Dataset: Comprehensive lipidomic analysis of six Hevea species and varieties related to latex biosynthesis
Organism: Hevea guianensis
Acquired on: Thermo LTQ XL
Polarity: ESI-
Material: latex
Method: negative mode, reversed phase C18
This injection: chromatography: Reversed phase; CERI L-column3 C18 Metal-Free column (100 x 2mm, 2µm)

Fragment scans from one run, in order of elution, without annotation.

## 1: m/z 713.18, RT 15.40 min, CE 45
Big peaks (>40%): m/z 713.18
Mid-size peaks (10-40%): m/z 107.24 157.57 169.07 326.52 368.69 486.79 605.86 669.20 670.19

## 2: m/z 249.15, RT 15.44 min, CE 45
Big peaks (>40%): m/z 104.11 110.97 179.92 182.56 221.50

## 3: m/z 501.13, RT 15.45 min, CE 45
Big peaks (>40%): m/z 501.13
Mid-size peaks (10-40%): m/z 148.25 228.52 233.49 312.38 345.69 387.85 436.60 485.11

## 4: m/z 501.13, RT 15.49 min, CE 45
Big peaks (>40%): m/z 152.02 172.43 261.24 367.02 501.14
Mid-size peaks (10-40%): m/z 133.28 134.25 140.45 223.11 458.97

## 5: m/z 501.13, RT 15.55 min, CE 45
Big peaks (>40%): m/z 501.13
Mid-size peaks (10-40%): m/z 115.46 131.77 147.53 150.37 166.36 202.26 220.92 366.39 426.26

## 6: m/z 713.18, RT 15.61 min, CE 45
Big peaks (>40%): m/z 713.18
Mid-size peaks (10-40%): m/z 101.44 138.76 232.45 282.28 355.35 476.21 485.73 669.19 688.54

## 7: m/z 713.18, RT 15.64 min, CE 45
Big peaks (>40%): m/z 713.18
Mid-size peaks (10-40%): m/z 150.90 267.59 285.21 310.25 465.84 471.61 596.92 616.00 669.18

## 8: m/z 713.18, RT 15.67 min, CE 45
Big peaks (>40%): m/z 669.18 713.18
Mid-size peaks (10-40%): m/z 112.16 133.92 142.20 187.06 246.07 291.47 446.26 586.05

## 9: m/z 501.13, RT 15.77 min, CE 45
Big peaks (>40%): m/z 501.13
Mid-size peaks (10-40%): m/z 109.04 114.72 117.13 140.08 215.50 272.99 276.28 339.34 421.76

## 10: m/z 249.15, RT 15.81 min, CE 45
Big peaks (>40%): m/z 122.11 127.69 137.91 236.58

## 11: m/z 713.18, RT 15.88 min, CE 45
Big peaks (>40%): m/z 669.18 713.18
Mid-size peaks (10-40%): m/z 109.57 154.71 226.52 307.19 363.45 505.14 537.11 561.56

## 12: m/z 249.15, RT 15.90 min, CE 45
Big peaks (>40%): m/z 249.15
Mid-size peaks (10-40%): m/z 100.69 100.72 112.54 112.84 129.37 129.51 131.01 140.03 177.08

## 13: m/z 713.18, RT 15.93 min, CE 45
Big peaks (>40%): m/z 713.18
Mid-size peaks (10-40%): m/z 107.39 154.66 158.53 181.06 388.76 669.21 673.66 690.23 713.43

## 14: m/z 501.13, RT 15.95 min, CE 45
Big peaks (>40%): m/z 501.13
Mid-size peaks (10-40%): m/z 120.25 120.58 155.39 166.60 206.24 328.71 345.91

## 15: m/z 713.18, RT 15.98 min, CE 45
Big peaks (>40%): m/z 669.20 713.18
Mid-size peaks (10-40%): m/z 110.53 136.50 275.70 450.19 465.76 471.87 576.68 587.07

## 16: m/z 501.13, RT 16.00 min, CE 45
Big peaks (>40%): m/z 501.13
Mid-size peaks (10-40%): m/z 127.53 148.85 173.06 188.59 221.28 235.80 308.28 463.01 485.75

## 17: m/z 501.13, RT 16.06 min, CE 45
Big peaks (>40%): m/z 501.13
Mid-size peaks (10-40%): m/z 115.98 156.29 184.29 189.57 194.82 248.79 264.41 322.70 400.43

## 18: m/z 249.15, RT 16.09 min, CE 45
Big peaks (>40%): m/z 107.76 133.16 140.74 163.20 174.61 201.73 208.82

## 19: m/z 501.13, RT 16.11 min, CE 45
Big peaks (>40%): m/z 142.98 252.77 350.25 385.88 501.13
Mid-size peaks (10-40%): m/z 105.41 108.09 109.10 244.50 261.54

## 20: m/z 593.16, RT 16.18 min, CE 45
Big peaks (>40%): m/z 132.53 278.63 593.17
Mid-size peaks (10-40%): m/z 136.76 147.61 244.02 254.34 306.81 347.57 482.10

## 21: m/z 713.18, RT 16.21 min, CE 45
Big peaks (>40%): m/z 669.19 713.18
Mid-size peaks (10-40%): m/z 159.77 182.54 193.24 217.59 256.80 276.22 585.41 670.20

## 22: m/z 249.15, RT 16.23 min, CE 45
Big peaks (>40%): m/z 101.04 108.47 112.32 125.87 145.19 162.47 168.91 183.12 183.39 249.15

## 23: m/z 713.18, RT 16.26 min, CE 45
Big peaks (>40%): m/z 713.18
Mid-size peaks (10-40%): m/z 102.82 114.17 119.85 139.52 139.66 243.17 367.90 455.14 669.21

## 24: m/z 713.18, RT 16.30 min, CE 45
Big peaks (>40%): m/z 669.19 713.18
Mid-size peaks (10-40%): m/z 113.19 135.84 149.83 195.85 203.24 623.14 670.19 672.32

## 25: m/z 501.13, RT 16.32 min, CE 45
Big peaks (>40%): m/z 501.13
Mid-size peaks (10-40%): m/z 129.00 139.48 153.02 190.01 213.85 230.92 269.07 291.32 408.76

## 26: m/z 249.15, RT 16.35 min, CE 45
Big peaks (>40%): m/z 100.04 109.35 109.87 129.33 140.71 145.59 151.39 154.46 159.99 249.15

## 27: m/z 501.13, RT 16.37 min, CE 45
Big peaks (>40%): m/z 136.23 501.13
Mid-size peaks (10-40%): m/z 138.60 147.34 182.03 266.81 305.81 393.30 422.95 456.41

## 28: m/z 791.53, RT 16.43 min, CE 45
Big peaks (>40%): m/z 111.62 123.65 125.31 791.54
Mid-size peaks (10-40%): m/z 128.47 192.94 322.99 343.11 442.12 525.92

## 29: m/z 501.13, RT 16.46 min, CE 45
Big peaks (>40%): m/z 168.00 501.13
Mid-size peaks (10-40%): m/z 167.97 200.18 219.38 239.50 246.97 340.82 409.95 491.92

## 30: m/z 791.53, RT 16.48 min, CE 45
Big peaks (>40%): m/z 240.98 262.26 791.53
Mid-size peaks (10-40%): m/z 183.13 208.13 253.51 286.66 347.93 699.98

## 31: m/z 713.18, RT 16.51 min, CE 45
Big peaks (>40%): m/z 669.19 713.18
Mid-size peaks (10-40%): m/z 145.38 181.99 187.07 206.61 229.47 249.06 257.92 507.16

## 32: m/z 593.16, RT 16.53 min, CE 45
Big peaks (>40%): m/z 593.16
Mid-size peaks (10-40%): m/z 128.45 128.87 135.10 201.42 235.60 390.01 523.32 586.78

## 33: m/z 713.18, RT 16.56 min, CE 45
Big peaks (>40%): m/z 669.20 713.19
Mid-size peaks (10-40%): m/z 116.64 158.86 201.15 246.48 390.88 396.64 598.83 707.60

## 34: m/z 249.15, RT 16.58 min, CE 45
Big peaks (>40%): m/z 106.21 107.63 108.58 126.47 237.28

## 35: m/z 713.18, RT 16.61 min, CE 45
Big peaks (>40%): m/z 713.18
Mid-size peaks (10-40%): m/z 155.88 233.22 254.54 297.91 380.39 462.62 542.90 669.19 694.19

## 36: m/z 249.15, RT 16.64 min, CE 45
Big peaks (>40%): m/z 104.98 111.62 116.24 121.96 133.34 136.04 141.37 186.57

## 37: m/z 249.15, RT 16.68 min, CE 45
Big peaks (>40%): m/z 137.35 158.80 159.69 176.32 182.49 184.34 200.10 214.18 236.02 249.15

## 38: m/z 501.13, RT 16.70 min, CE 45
Big peaks (>40%): m/z 501.13
Mid-size peaks (10-40%): m/z 111.98 121.32 128.33 146.96 210.33 226.50 226.52 445.04 485.45

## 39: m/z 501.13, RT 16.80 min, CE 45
Big peaks (>40%): m/z 501.14
Mid-size peaks (10-40%): m/z 145.28 145.76 148.38 170.22 171.54 234.16 284.58 309.58 458.42

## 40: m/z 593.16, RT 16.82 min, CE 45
Big peaks (>40%): m/z 593.16
Mid-size peaks (10-40%): m/z 116.89 117.65 161.51 167.56 175.68 197.20 311.55 321.21 490.82

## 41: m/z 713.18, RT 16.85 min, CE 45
Big peaks (>40%): m/z 137.40 158.96 199.84 238.34 319.89 329.31 406.26 493.01 669.18 713.18

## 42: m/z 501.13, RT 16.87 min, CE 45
Big peaks (>40%): m/z 501.13
Mid-size peaks (10-40%): m/z 103.66 122.49 184.73 196.78 198.63 435.93

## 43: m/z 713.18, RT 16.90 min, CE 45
Big peaks (>40%): m/z 669.20 713.18
Mid-size peaks (10-40%): m/z 108.35 114.23 116.75 164.50 211.06 224.42 499.19 693.37

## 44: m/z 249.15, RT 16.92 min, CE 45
Big peaks (>40%): m/z 114.75 123.26 136.75 146.71 148.14 156.16 156.85 171.19 188.11 249.15

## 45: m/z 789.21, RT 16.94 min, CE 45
Big peaks (>40%): m/z 244.54 567.40 789.21
Mid-size peaks (10-40%): m/z 145.37 164.40 170.73 175.78 335.81 389.09 636.47

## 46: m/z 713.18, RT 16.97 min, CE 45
Big peaks (>40%): m/z 713.18
Mid-size peaks (10-40%): m/z 118.43 164.04 173.79 190.89 194.20 220.81 381.94 669.19 682.46

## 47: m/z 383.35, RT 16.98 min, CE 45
Big peaks (>40%): m/z 383.35
Mid-size peaks (10-40%): m/z 115.25 117.63 117.64 120.92 164.14 177.63 220.89 234.89 287.56

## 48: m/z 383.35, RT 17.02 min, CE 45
Big peaks (>40%): m/z 383.35
Mid-size peaks (10-40%): m/z 124.43 138.88 145.53 181.54 246.91 296.89 306.15 329.61 383.47

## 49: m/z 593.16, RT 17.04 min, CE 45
Big peaks (>40%): m/z 593.16
Mid-size peaks (10-40%): m/z 132.94 144.39 169.08 253.42 362.06 381.97 392.49 499.24 585.10

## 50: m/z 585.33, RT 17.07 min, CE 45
Big peaks (>40%): m/z 130.15 141.91 156.29 159.08 176.83 192.30 192.57 342.43 369.08 450.89

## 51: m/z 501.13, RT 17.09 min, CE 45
Big peaks (>40%): m/z 501.13
Mid-size peaks (10-40%): m/z 102.08 131.82 174.53 188.52 240.72 283.47 363.45 367.67 375.89

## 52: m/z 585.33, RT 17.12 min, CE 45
Big peaks (>40%): m/z 159.08 198.99 585.33
Mid-size peaks (10-40%): m/z 110.26 119.79 123.57 135.71 343.17

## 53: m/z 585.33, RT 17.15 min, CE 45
Big peaks (>40%): m/z 159.08 585.33
Mid-size peaks (10-40%): m/z 151.91 156.10 160.05 183.26 305.35 373.16 429.39 431.05

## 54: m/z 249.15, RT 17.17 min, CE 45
Big peaks (>40%): m/z 165.72 182.22 197.63 219.91

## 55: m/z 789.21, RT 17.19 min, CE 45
Big peaks (>40%): m/z 120.96 211.52 270.96 660.32 789.22
Mid-size peaks (10-40%): m/z 100.67 116.86 172.89 294.86

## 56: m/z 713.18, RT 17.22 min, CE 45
Big peaks (>40%): m/z 397.62 669.19 713.18
Mid-size peaks (10-40%): m/z 117.88 144.61 149.52 289.88 420.75 650.67 671.03

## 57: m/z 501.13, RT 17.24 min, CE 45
Big peaks (>40%): m/z 501.13
Mid-size peaks (10-40%): m/z 101.29 126.81 165.39 172.03 286.95 297.43 401.70 412.99 453.40

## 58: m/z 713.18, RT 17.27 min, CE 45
Big peaks (>40%): m/z 713.18
Mid-size peaks (10-40%): m/z 130.15 181.74 183.89 335.51 398.69 530.28 669.17 670.20 687.43

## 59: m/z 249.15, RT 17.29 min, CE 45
Big peaks (>40%): m/z 104.22 131.94 138.77 139.52 154.00 162.99 197.73 232.03

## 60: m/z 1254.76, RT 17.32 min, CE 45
Big peaks (>40%): m/z 121.35 270.78 285.75 336.39 337.34 343.97 558.61 617.04 864.69 1129.33

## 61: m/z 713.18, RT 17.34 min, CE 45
Big peaks (>40%): m/z 669.19 713.18
Mid-size peaks (10-40%): m/z 101.18 101.75 105.81 117.12 118.52 164.43 381.98 571.18

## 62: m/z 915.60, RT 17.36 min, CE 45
Big peaks (>40%): m/z 115.10 159.17 218.15 255.36 312.17 334.81 503.23 639.92 766.04 915.60

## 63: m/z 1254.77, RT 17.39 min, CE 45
Big peaks (>40%): m/z 130.18 146.93 175.24 367.87 560.14 602.13 897.54 933.61 934.83 1129.33

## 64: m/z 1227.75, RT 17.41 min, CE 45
Big peaks (>40%): m/z 115.69 127.17 140.56 152.64 207.57 609.21 992.81 1075.37 1116.86 1129.35

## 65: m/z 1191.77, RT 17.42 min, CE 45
Big peaks (>40%): m/z 121.36 137.48 179.63 303.00 348.74 667.62 858.30 920.65 1056.77 1129.34

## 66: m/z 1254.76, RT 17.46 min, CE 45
Big peaks (>40%): m/z 133.47 207.28 252.91 265.26 343.22 365.26 909.99 991.32 1129.39 1181.89

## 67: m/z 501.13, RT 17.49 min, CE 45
Big peaks (>40%): m/z 501.14
Mid-size peaks (10-40%): m/z 100.96 157.71 201.96 204.55 311.17 330.25 333.55 362.95 373.55

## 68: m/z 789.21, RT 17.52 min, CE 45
Big peaks (>40%): m/z 789.22
Mid-size peaks (10-40%): m/z 102.39 117.82 125.96 127.68 147.42 148.42 246.46 249.18 664.41

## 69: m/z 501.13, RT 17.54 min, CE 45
Big peaks (>40%): m/z 501.13
Mid-size peaks (10-40%): m/z 102.69 151.67 166.70 197.62 237.28 263.11 275.40 287.21 452.88

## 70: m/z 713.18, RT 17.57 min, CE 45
Big peaks (>40%): m/z 713.19
Mid-size peaks (10-40%): m/z 190.53 245.59 264.45 286.78 334.43 467.61 537.30 562.99 669.18

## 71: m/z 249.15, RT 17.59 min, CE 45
Big peaks (>40%): m/z 105.10 105.74 120.08 132.47 146.54 148.33 153.93 157.33 189.82 231.38

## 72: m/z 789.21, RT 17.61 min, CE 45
Big peaks (>40%): m/z 789.22
Mid-size peaks (10-40%): m/z 128.80 164.04 217.51 226.00 237.99 271.24 454.75 461.81 513.16

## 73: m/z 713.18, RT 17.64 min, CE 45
Big peaks (>40%): m/z 713.18
Mid-size peaks (10-40%): m/z 104.29 161.86 163.50 175.77 182.10 349.10 670.19 686.67 701.49

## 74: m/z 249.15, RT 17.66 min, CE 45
Big peaks (>40%): m/z 128.62 141.00 147.14 151.10 156.35 175.80 194.78 202.05 208.74 220.80

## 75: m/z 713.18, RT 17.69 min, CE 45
Big peaks (>40%): m/z 669.19 713.19
Mid-size peaks (10-40%): m/z 107.58 157.47 184.59 304.37 407.42 501.46 623.75 670.20

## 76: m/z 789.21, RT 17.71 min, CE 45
Big peaks (>40%): m/z 172.73 789.21
Mid-size peaks (10-40%): m/z 118.61 260.88 345.66 382.66 424.95 582.15 604.83 639.89

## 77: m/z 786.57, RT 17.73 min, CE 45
Big peaks (>40%): m/z 118.51 122.56 124.54 151.48 151.62 268.90 506.13 543.25 605.59 740.57

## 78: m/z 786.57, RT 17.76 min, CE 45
Big peaks (>40%): m/z 116.82 125.50 150.62 233.94 265.86 277.92 297.21 425.41 483.95 640.41

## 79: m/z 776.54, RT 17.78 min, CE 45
Big peaks (>40%): m/z 100.57 102.54 105.29 112.22 138.70 204.22 380.88 400.77 408.89 776.54

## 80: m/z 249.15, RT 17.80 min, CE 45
Big peaks (>40%): m/z 249.15
Mid-size peaks (10-40%): m/z 100.63 135.32 197.19 240.46

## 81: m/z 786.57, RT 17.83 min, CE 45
Big peaks (>40%): m/z 120.90 130.51 146.52 271.98 280.59 300.10 300.99 452.87 494.76 740.56

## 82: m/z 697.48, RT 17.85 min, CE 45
Big peaks (>40%): m/z 697.48
Mid-size peaks (10-40%): m/z 158.36 197.46 226.94 237.80 251.04 400.98 415.40 439.50 572.26

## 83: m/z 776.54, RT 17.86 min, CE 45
Big peaks (>40%): m/z 117.43 135.48 165.14 173.34 212.36 215.42 220.60 357.83 473.80 481.05

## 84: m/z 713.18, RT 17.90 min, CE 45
Big peaks (>40%): m/z 669.20 713.18
Mid-size peaks (10-40%): m/z 102.92 103.35 151.45 221.39 266.71 322.79 377.65 681.53

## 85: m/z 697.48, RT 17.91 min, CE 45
Big peaks (>40%): m/z 108.60 115.76 126.22 152.12 185.81 209.37 243.18 371.48 612.45 697.50

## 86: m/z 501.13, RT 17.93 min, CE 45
Big peaks (>40%): m/z 501.13
Mid-size peaks (10-40%): m/z 117.61 132.80 193.53 195.05 207.83 210.95 253.07 332.14 437.45

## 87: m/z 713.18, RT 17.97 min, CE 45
Big peaks (>40%): m/z 713.18
Mid-size peaks (10-40%): m/z 109.55 110.86 130.99 245.97 281.12 374.93 416.84 603.32 618.36

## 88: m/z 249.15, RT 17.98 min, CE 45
Big peaks (>40%): m/z 106.40 109.31 122.40 130.09 131.89 143.51 146.17 153.46 178.78 249.15

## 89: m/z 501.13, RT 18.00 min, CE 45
Big peaks (>40%): m/z 501.14
Mid-size peaks (10-40%): m/z 120.99 145.36 146.87 172.29 183.40 218.40 318.71 341.07 395.72

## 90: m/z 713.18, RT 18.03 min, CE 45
Big peaks (>40%): m/z 713.18
Mid-size peaks (10-40%): m/z 114.92 153.90 202.91 232.21 239.67 240.87 308.64 326.41

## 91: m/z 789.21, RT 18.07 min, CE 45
Big peaks (>40%): m/z 789.21
Mid-size peaks (10-40%): m/z 169.99 241.02 248.59 279.11 322.20 357.95 362.57 519.73 646.31

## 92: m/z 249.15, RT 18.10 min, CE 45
Big peaks (>40%): m/z 112.95 125.99 149.38 151.55 156.56 162.47 177.65 223.15

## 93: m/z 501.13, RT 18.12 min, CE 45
Big peaks (>40%): m/z 501.13
Mid-size peaks (10-40%): m/z 107.32 118.96 193.31 197.20 232.39 241.94 318.28 432.13 489.27

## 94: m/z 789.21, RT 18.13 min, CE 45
Big peaks (>40%): m/z 540.23 789.21
Mid-size peaks (10-40%): m/z 109.66 123.09 128.59 141.33 158.10 464.98 542.66 757.44

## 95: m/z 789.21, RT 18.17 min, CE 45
Big peaks (>40%): m/z 789.21
Mid-size peaks (10-40%): m/z 102.48 141.02 165.50 186.10 253.96 262.31 550.09 565.73 589.20

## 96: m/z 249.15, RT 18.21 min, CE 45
Big peaks (>40%): m/z 138.72 177.82 180.17 199.56 226.39

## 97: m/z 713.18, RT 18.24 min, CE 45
Big peaks (>40%): m/z 669.19 713.17
Mid-size peaks (10-40%): m/z 200.59 249.02 270.85 365.45 534.77 619.47 649.13 666.93

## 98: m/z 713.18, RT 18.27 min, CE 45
Big peaks (>40%): m/z 713.18
Mid-size peaks (10-40%): m/z 110.13 123.05 141.07 163.29 195.97 206.11 449.33 621.81 674.68

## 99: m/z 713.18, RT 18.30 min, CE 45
Big peaks (>40%): m/z 110.26 292.23 669.19 713.18
Mid-size peaks (10-40%): m/z 120.68 174.37 386.43 414.19 659.29 695.28

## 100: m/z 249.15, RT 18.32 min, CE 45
Big peaks (>40%): m/z 104.36 105.68 130.22 130.90 132.20 134.68 152.60 192.07 200.05 203.24
